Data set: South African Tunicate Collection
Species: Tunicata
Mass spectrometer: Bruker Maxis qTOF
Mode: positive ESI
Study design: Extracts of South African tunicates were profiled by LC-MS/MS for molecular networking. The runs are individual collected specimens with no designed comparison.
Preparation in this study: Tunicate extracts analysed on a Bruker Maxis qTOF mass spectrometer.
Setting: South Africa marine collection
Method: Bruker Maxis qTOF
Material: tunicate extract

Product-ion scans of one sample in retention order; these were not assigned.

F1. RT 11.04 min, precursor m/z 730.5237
730.524 100
561.337 80
184.075 68
673.460 54
449.215 49
279.088 45
621.366 33
562.343 28
297.097 25
728.526 24
674.462 23
506.277 22
727.530 21
450.211 20
619.412 19
189.093 18
521.320 17
448.285 17
205.088 16
337.084 16
207.103 15
280.088 15
509.247 14
143.089 14
510.232 14
540.373 13
604.446 13
380.106 12
618.390 12
161.058 11
651.474 11
279.159 10
397.103 10
623.417 10
339.285 9
261.079 9

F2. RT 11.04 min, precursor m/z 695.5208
320.150 100
640.453 79
528.328 57
302.137 49
274.144 45
256.133 35
588.350 28
394.224 27
506.347 25
692.518 24
292.155 21
246.152 20
228.138 20
184.075 17
507.353 13
376.212 13
284.126 12
317.173 12
692.450 12
693.449 12
416.204 11
321.157 11
233.080 11
618.468 10
247.132 9
693.492 9
695.527 9
395.224 8
445.254 8
165.053 8
693.566 8
135.080 7
221.081 7
278.130 7
182.091 7
275.150 6

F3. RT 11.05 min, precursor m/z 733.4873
733.486 100
561.341 29
673.465 14
184.072 14
730.523 13
279.089 10
233.080 10
449.215 8
297.097 6
562.346 6
731.535 6
621.367 5
189.089 5
509.239 5
622.357 4
280.090 4
674.471 4
506.350 4
603.353 4
619.395 4
417.295 4
492.334 4
184.107 4
730.599 4
563.344 3
185.087 3
251.088 3
499.300 3
521.309 3
261.078 3
522.322 3
111.120 3
675.481 3
564.348 3
431.200 3
605.472 3

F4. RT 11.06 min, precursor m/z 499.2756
499.275 100
181.050 87
255.123 74
199.061 37
109.066 20
153.056 17
182.054 14
137.057 11
256.132 11
497.351 9
497.360 8
496.851 8
455.315 7
200.066 5
183.051 5
456.319 5
135.045 5
496.505 5
311.186 5
483.417 4

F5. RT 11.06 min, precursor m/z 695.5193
320.148 100
640.456 79
528.331 54
274.144 45
256.133 43
302.139 37
588.352 30
228.139 26
692.517 24
292.159 23
394.223 22
416.206 22
506.347 21
692.444 20
246.149 18
476.226 17
284.128 16
445.259 15
692.555 15
376.213 13
184.075 13
693.477 13
321.148 11
584.394 10
619.469 9
693.514 9
507.351 8
317.174 8
691.504 7
247.134 7
395.230 7
229.118 7
150.132 6
187.076 6
201.130 6
175.080 6

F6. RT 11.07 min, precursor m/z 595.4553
595.453 100
310.307 9
593.596 7
227.014 7
281.048 7
225.075 7
593.385 7
336.182 7
313.202 7
299.059 6
262.110 6
593.447 6
587.970 5
593.334 5
231.104 5
488.301 5
481.277 5
411.268 5
355.067 5
338.211 5
281.141 4
311.313 4
311.174 4
592.386 4
300.070 4
220.101 4
223.066 4
264.120 3
350.123 3
356.081 3
297.085 3
578.567 3

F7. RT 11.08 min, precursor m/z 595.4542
595.454 100
592.387 22
276.120 14
133.102 14
593.405 13
285.238 10
488.301 10
350.125 9
350.197 9
592.587 8
150.095 8
147.113 8
255.158 8
311.308 8
411.185 8
288.286 8
341.383 7
313.195 7
309.327 7
310.302 6
304.123 6
283.252 6
230.116 5
294.132 5
299.061 5
592.481 5
593.467 5
593.575 5

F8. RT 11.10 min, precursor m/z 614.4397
614.440 100
502.316 18
503.317 8
390.191 8
372.178 3
481.340 3
446.252 2
238.077 2
221.046 2
558.384 2
294.298 2
428.238 2
447.249 2
122.118 2
480.333 2
610.633 2
122.098 1
504.306 1
289.268 1
391.195 1
239.097 1
612.585 1
193.088 1
352.195 1
334.121 1
250.136 1
376.205 1
320.145 1
356.064 1
202.122 1
239.058 1
611.472 1
612.513 1
559.393 1

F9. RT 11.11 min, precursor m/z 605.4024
603.456 100
605.410 52
602.439 35
207.065 25
350.202 24
225.079 19
545.387 15
276.122 14
202.123 13
204.140 12
177.124 11
378.191 10
294.133 9
100.086 8
208.074 8
219.181 7
519.365 7
490.313 7
226.076 7
227.090 7
361.177 7
477.330 6
377.197 6
433.252 6
520.355 6
462.324 5

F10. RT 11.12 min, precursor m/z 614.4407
614.439 100
502.315 38
390.189 14
503.316 13
372.178 3
391.194 3
504.321 3
446.252 2
316.113 1
373.181 1
428.239 1
239.090 1
558.375 1
334.124 1
429.240 1

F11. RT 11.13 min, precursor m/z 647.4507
647.449 100
535.323 15
423.200 6
536.328 5
405.190 2
517.318 2
424.204 2
406.189 2
645.492 1
297.100 1
537.324 1
183.058 1
425.208 1
528.499 1
344.189 1
645.613 1
519.370 1
279.089 1
145.096 1
194.133 1
548.891 1
311.072 1
477.308 1
189.105 1
533.627 1
321.201 1
359.234 1
510.679 1
644.011 1
236.064 1
181.052 1
538.330 1

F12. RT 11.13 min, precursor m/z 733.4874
733.485 100
561.339 17
673.463 15
621.358 9
562.344 8
449.217 7
674.472 7
279.088 6
184.074 5
280.094 4
730.518 4
233.081 4
731.526 3
622.364 3
675.497 3
205.089 3
337.093 3
297.089 3
543.330 3
431.207 2
491.226 2
450.214 2
207.104 2
509.230 2
378.278 2
675.463 2
417.298 2
604.354 2
510.247 2
146.117 2
305.174 2
629.466 2
261.074 2
410.242 2
323.115 2
379.100 2

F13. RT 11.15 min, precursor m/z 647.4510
647.451 100
535.323 27
423.198 11
536.327 6
405.190 3
424.199 3
517.311 2
518.322 2
311.071 2
406.195 1
645.498 1
293.067 1
425.207 1
644.456 1
537.330 1
116.087 1
337.109 1
271.079 1
279.088 1
418.252 1
421.132 1
254.088 1
312.082 1
535.250 1
636.207 1

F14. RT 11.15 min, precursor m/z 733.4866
733.484 100
561.337 18
621.364 9
673.460 9
279.088 8
731.531 8
674.466 7
449.216 7
562.343 5
184.073 5
730.527 5
189.086 4
622.371 4
233.083 4
675.473 4
509.231 4
251.092 3
450.224 3
510.241 2
235.095 2
280.085 2
146.118 2
337.091 2
603.348 2
669.428 2
297.092 2
477.319 2
491.224 2
629.475 2
261.075 2
670.424 2
431.204 2
618.392 2
159.080 2
604.359 2
161.094 2

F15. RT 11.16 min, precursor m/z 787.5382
787.541 100
184.074 22
300.156 18
727.522 16
346.166 15
328.151 12
323.164 9
282.151 9
706.542 9
593.421 9
729.472 8
545.360 7
329.156 7
615.394 6
670.425 6
728.536 6
514.328 6
785.195 6
397.237 5
146.985 5
305.152 5
418.280 5
277.151 5
605.491 5
675.409 5
701.496 5
726.482 5
265.082 5
255.142 5
112.085 4
463.365 4
166.061 4
269.229 4
318.163 4
392.134 4
461.220 4

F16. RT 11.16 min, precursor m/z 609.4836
502.314 100
276.124 81
350.197 64
204.139 56
294.133 54
390.186 33
174.131 33
202.120 28
606.418 22
295.142 21
150.087 20
239.055 17
177.127 15
135.079 14
406.257 14
168.105 14
351.196 14
334.121 14
352.200 14
519.386 14
248.131 13
282.280 13
123.096 13
147.116 12
309.134 12
607.416 12
587.363 11
592.461 11
518.388 11
121.067 10
235.063 10
175.119 10
283.261 10
428.250 10
446.250 10
179.038 9

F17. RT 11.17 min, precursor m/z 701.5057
701.507 100
459.318 16
320.151 16
274.143 13
589.381 12
460.309 10
488.299 9
590.387 9
302.141 8
432.239 7
528.330 6
375.192 6
487.312 6
640.460 6
461.306 6
505.325 5
669.438 5
416.209 5
431.247 5
376.174 4
256.136 4
246.147 4
591.393 4
184.076 3
347.200 3
293.132 3
433.242 3
593.326 3
699.556 3
181.052 3
378.193 3
478.269 3
257.137 3
369.315 3
545.386 3
607.639 3

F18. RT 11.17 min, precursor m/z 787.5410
787.545 100
727.516 18
184.074 12
593.410 10
300.158 9
346.167 8
705.532 8
328.157 6
503.275 6
615.392 6
545.353 6
706.549 6
364.173 5
146.982 5
301.142 5
498.323 5
284.171 5
347.167 5
431.274 5
329.155 5
254.153 5
554.348 4
729.479 4
514.305 4
305.150 4
110.118 4
635.608 4
785.605 4
462.210 4
187.074 4
114.139 3
647.476 3
675.424 3
726.493 3
198.811 3
279.084 3

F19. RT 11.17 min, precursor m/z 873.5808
873.580 100
813.560 34
814.567 17
507.309 9
326.175 9
184.077 7
405.235 7
423.244 6
354.164 6
372.178 5
390.188 5
367.176 5
423.769 5
753.535 5
816.579 5
634.445 5
233.184 5
619.434 5
352.193 4
349.768 4
431.212 4
349.176 4
355.173 4
815.566 4
752.528 4
870.500 4
303.173 4
701.445 4
373.179 3
620.427 3
641.397 3
490.301 3
761.459 3
869.584 3
871.545 3
435.294 3

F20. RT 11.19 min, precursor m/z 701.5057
701.509 100
459.321 14
320.150 13
589.384 11
590.389 10
302.144 9
460.312 7
640.452 7
528.332 7
184.074 7
228.136 7
274.143 7
431.251 7
432.244 5
321.158 5
529.335 5
256.133 5
530.340 5
699.525 5
275.144 5
449.314 4
663.410 4
375.185 4
588.338 4
347.207 4
616.388 4
322.154 4
561.523 4
698.591 4
301.125 4
489.296 4
257.137 4
533.314 4
699.455 4
585.399 3
311.256 3

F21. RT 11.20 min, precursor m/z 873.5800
873.579 100
813.561 45
815.557 21
814.568 18
871.656 16
619.439 15
791.581 15
507.311 12
321.185 12
303.163 12
405.235 12
792.585 12
298.186 11
322.171 11
332.154 10
184.074 10
680.430 10
508.314 10
483.278 9
423.235 9
331.166 9
641.415 8
731.561 8
367.183 8
373.188 8
753.534 8
817.589 7
237.156 7
870.573 7
133.090 7
154.051 7
273.186 7
679.440 7
461.302 7
871.587 7
390.183 6

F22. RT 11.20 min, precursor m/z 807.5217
807.524 100
805.509 60
184.075 23
265.109 16
745.490 15
293.106 13
693.392 11
747.495 11
746.493 10
804.536 9
247.100 9
319.155 9
185.072 9
219.102 8
311.113 8
374.230 8
275.093 8
205.084 8
291.081 8
302.173 8
486.363 8
803.566 7
293.171 7
309.095 7
367.197 7
305.094 7
249.079 6
350.163 6
352.111 6
356.890 6
328.152 6
392.169 6
619.428 6
167.039 6
280.323 6
351.109 6

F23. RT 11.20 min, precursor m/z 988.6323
988.636 100
986.619 45
928.611 16
927.614 15
450.215 12
432.199 11
816.480 11
985.632 10
368.186 9
445.196 9
506.280 9
421.261 8
386.194 8
347.146 8
647.443 8
375.141 8
925.632 7
433.208 7
393.162 7
910.622 7
405.210 7
648.452 7
932.588 7
416.144 6
414.186 6
450.261 6
930.618 6
373.393 6
389.280 6
926.601 6
358.206 6
366.185 6
453.177 5
364.234 5
929.742 5
397.181 5

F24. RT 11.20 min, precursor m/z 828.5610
828.562 100
656.415 28
184.074 26
768.540 21
657.424 17
769.537 15
825.476 10
826.565 9
313.115 8
460.294 8
491.352 8
519.353 8
355.068 7
658.424 7
824.659 7
520.376 7
477.203 7
328.148 7
716.437 7
185.072 6
826.672 6
544.288 6
719.406 6
271.098 6
221.086 5
647.443 5
810.625 5
826.460 5
649.419 5
770.530 5

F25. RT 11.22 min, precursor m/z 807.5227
807.522 100
805.509 40
184.074 38
311.112 37
747.504 26
293.102 20
247.098 18
745.487 17
392.177 14
748.506 14
265.107 14
633.373 13
328.154 13
746.495 12
309.097 12
294.109 11
753.529 10
302.177 10
803.555 10
349.166 10
695.396 10
245.085 10
277.164 9
267.132 9
421.259 9
635.377 9
219.103 9
263.091 9
362.171 9
332.196 9
790.556 8
269.079 8
333.165 8
321.163 8
283.118 8
692.446 8

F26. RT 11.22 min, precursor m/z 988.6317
988.636 100
986.619 32
928.607 15
985.637 12
432.208 11
375.145 8
868.588 7
929.616 7
453.184 7
386.201 6
390.185 6
926.593 6
430.214 6
395.165 6
984.656 5
447.200 5
414.206 5
450.210 5
986.724 5
393.152 5
932.556 4
335.156 4
818.483 4
869.601 4
931.627 4
366.211 4
404.202 4
358.165 4
985.829 4
477.309 4
370.204 3
402.183 3
816.490 3
733.410 3
340.187 3
412.182 3

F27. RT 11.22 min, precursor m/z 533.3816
533.379 100
531.391 16
453.787 12
143.018 10
421.259 9
408.777 9
531.340 9
329.223 9
375.267 9
489.820 8
318.792 8
318.832 7
152.105 7
220.180 7
471.802 7
203.171 6
333.162 6
266.180 6
513.462 6
219.179 6
422.254 5
282.283 5
283.196 5
184.074 5
309.819 5

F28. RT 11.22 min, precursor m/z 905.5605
905.563 100
902.594 60
903.603 52
349.128 31
846.536 18
405.199 14
321.135 12
331.118 12
902.698 11
303.124 11
785.506 11
730.449 10
901.594 10
368.183 9
733.434 9
845.541 8
843.601 7
841.587 7
286.117 7
402.190 7
787.531 7
285.113 7
351.146 7
168.077 6
324.163 6
326.125 6
371.167 6
344.180 6
350.132 6
689.952 6
847.591 6
367.139 6
844.567 6
216.141 5
251.116 5
475.231 5

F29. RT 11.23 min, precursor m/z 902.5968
902.596 100
899.599 94
900.593 77
349.128 46
303.123 36
839.582 24
840.602 22
842.575 22
730.444 21
367.143 21
406.191 20
332.121 15
360.187 15
342.175 15
733.431 14
275.127 14
331.120 14
309.138 14
845.540 13
627.442 12
285.116 12
388.180 11
847.544 11
846.561 11
645.448 11
405.195 10
787.471 10
633.465 10
289.121 10
673.389 9
841.578 9
370.155 9
789.482 9
728.442 9
733.486 9
899.774 9

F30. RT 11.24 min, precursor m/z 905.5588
905.560 100
902.594 79
903.598 41
349.128 31
331.116 13
303.123 12
901.597 12
406.189 10
309.132 10
846.551 9
321.138 8
842.578 8
313.104 8
258.112 7
845.540 7
314.170 7
389.181 7
785.517 7
304.126 7
423.198 7
424.199 6
786.539 6
310.137 6
350.131 6
285.112 6
408.190 5
360.183 5
367.150 5
332.127 5
405.187 5
217.087 5
847.522 5
388.171 4
367.124 4
422.031 4
519.284 4

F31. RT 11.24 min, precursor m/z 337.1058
337.103 100
335.332 97
293.177 12
321.314 11
121.100 10
153.144 8
140.105 8
107.088 7
110.060 7
111.116 7
335.180 5
224.132 5
223.206 5
153.123 4

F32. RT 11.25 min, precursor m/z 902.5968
902.597 100
899.601 54
900.598 45
349.128 25
303.123 19
388.176 15
839.570 14
845.540 13
331.115 12
321.139 12
406.187 10
840.564 9
842.572 9
367.137 9
843.582 9
730.453 8
350.137 8
841.571 7
787.518 7
324.156 7
785.517 7
846.543 7
275.133 6
367.186 6
332.123 6
552.233 6
519.281 5
727.453 5
405.186 5
349.171 5
688.456 5
121.026 5
670.445 5
361.174 5
844.586 5
407.187 5

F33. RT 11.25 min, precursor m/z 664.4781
664.479 100
552.353 33
380.206 27
278.140 22
232.132 21
661.467 19
336.217 16
398.222 14
440.228 14
262.143 12
441.218 11
662.480 11
510.336 11
234.152 10
399.218 10
278.288 10
334.217 10
324.143 9
279.144 9
562.409 9
396.238 9
553.353 8
242.119 8
471.666 8
223.159 8
467.813 8
660.021 7
290.212 6
340.254 6
382.218 6
263.130 6
316.188 6
335.202 6
376.212 6
288.122 6
493.331 6

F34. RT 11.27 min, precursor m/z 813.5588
813.559 100
754.536 18
811.573 15
184.071 15
701.434 14
277.157 13
704.438 11
756.501 11
146.980 9
323.166 9
753.546 9
507.315 8
571.294 8
305.153 8
757.544 8
755.508 7
644.418 7
323.121 7
705.516 7
702.434 6
811.639 6
238.202 6
390.265 6
601.424 6
349.177 6
351.268 6
755.523 5
810.593 5
811.359 5
287.174 5
334.158 5
305.107 5
259.137 5
632.532 5
362.161 5
756.543 5

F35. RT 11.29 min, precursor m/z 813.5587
813.556 100
184.076 24
702.423 22
756.541 20
601.418 17
756.604 14
277.158 13
602.408 12
146.981 12
362.157 12
809.577 12
810.599 12
704.445 11
597.419 11
811.565 10
365.135 10
283.118 9
224.286 9
489.296 8
532.275 8
701.442 8
755.535 8
811.543 8
810.562 8
374.228 7
630.435 7
378.163 7
753.535 7
602.450 7
303.078 7
435.288 7
632.565 7
759.495 7
286.150 6
507.299 6
647.375 6

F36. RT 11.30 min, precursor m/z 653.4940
653.492 100
650.457 13
337.105 12
651.578 12
371.245 11
115.088 10
297.103 9
177.134 7
116.074 6
351.276 6
221.082 6
469.339 5
282.287 5
636.624 4
651.407 4

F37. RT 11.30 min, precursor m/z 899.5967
899.593 100
349.127 94
842.569 88
897.622 74
324.157 69
406.189 66
840.566 62
405.196 50
285.111 47
314.180 46
388.171 46
296.163 45
313.106 42
331.121 42
843.572 41
360.178 38
895.607 38
790.471 37
779.565 36
205.119 35
462.247 35
344.178 33
823.553 32
786.507 31
839.576 29
563.219 29
362.187 28
733.397 27
708.472 26
342.171 26
841.399 26
845.535 26
332.186 25
350.141 25
668.403 24
780.530 24

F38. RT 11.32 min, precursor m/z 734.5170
734.519 100
184.074 20
732.497 11
622.388 10
732.433 9
376.168 9
405.249 9
492.336 8
678.453 7
732.561 7
520.316 7
732.153 7
674.483 6
223.073 6
675.480 6
730.510 6
731.434 6
322.211 6
621.379 6
275.779 6
302.149 6
731.645 6
561.332 6
673.457 6
453.247 5
348.174 5
623.398 5
601.422 5
305.099 5
163.112 5
549.392 4
258.152 4
633.464 4
450.247 4
563.369 4
519.330 4

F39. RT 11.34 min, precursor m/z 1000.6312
1000.636 100
940.610 23
941.626 10
408.181 9
403.196 9
426.195 9
942.619 9
997.674 9
444.200 8
352.197 8
370.204 7
427.206 7
312.195 7
416.204 7
880.598 6
342.214 6
531.282 6
996.602 6
404.204 5
936.679 5
939.657 5
454.283 5
998.699 5
445.209 5
662.369 5

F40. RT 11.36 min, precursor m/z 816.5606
816.560 100
323.113 48
305.103 29
759.503 23
814.556 23
813.559 21
259.097 20
287.092 19
324.120 18
756.537 18
277.108 16
757.541 12
760.509 12
647.378 12
754.525 10
293.174 10
362.162 9
283.117 9
699.477 9
753.537 7
379.176 7
758.539 7
587.355 6
306.107 6
644.409 6
700.479 6
316.156 5
241.088 5
703.432 5
243.102 5
263.096 5
333.171 5
649.390 5
281.095 5
231.103 5
445.248 4
